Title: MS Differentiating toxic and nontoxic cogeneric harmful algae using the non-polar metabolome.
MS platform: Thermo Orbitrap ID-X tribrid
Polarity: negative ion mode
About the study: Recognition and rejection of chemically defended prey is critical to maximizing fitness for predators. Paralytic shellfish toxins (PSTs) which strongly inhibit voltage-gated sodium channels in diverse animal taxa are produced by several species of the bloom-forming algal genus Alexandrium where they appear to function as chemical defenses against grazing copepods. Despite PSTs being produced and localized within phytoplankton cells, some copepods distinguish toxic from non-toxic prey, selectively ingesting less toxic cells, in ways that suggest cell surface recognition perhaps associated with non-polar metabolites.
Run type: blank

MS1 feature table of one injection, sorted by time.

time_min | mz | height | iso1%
5.62 | 497.005 | 4.3e4 | -
5.63 | 383.014 | 5.3e4 | -
5.63 | 348.992 | 5.2e4 | -
5.63 | 262.995 | 5.0e4 | -
5.63 | 517.479 | 4.8e4 | -
5.63 | 347.013 | 4.3e4 | -
5.63 | 759.045 | 4.2e4 | -
5.63 | 513.000 | 4.1e4 | -
5.64 | 331.002 | 5.1e4 | -
5.64 | 952.689 | 4.5e4 | -
5.64 | 226.979 | 4.3e4 | -
5.64 | 345.104 | 4.2e4 | -
5.64 | 513.036 | 4.0e4 | -
5.65 | 194.989 | 8.4e4 | -
5.65 | 637.483 | 6.9e4 | -
5.66 | 543.495 | 1.0e5 | -
5.66 | 368.998 | 6.5e4 | -
5.66 | 401.005 | 5.4e4 | -
5.66 | 483.045 | 5.3e4 | -
5.66 | 207.051 | 4.4e4 | -
5.66 | 158.082 | 4.3e4 | -
5.67 | 339.008 | 5.6e4 | -
5.67 | 356.998 | 5.0e4 | -
5.67 | 371.014 | 4.5e4 | -
5.67 | 316.986 | 4.5e4 | -
5.67 | 613.029 | 4.4e4 | -
5.67 | 577.031 | 4.2e4 | -
5.67 | 344.979 | 4.1e4 | -
5.68 | 998.974 | 7.8e4 | -
5.68 | 296.997 | 4.3e4 | -
5.68 | 545.006 | 4.2e4 | -
5.68 | 344.997 | 4.1e4 | -
5.69 | 173.435 | 6.4e4 | -
5.69 | 218.989 | 6.1e4 | -
5.69 | 295.001 | 4.7e4 | -
5.69 | 563.032 | 4.7e4 | -
5.69 | 861.055 | 4.3e4 | -
5.69 | 421.011 | 4.1e4 | -
5.69 | 264.991 | 4.1e4 | -
5.70 | 541.488 | 7.8e4 | -
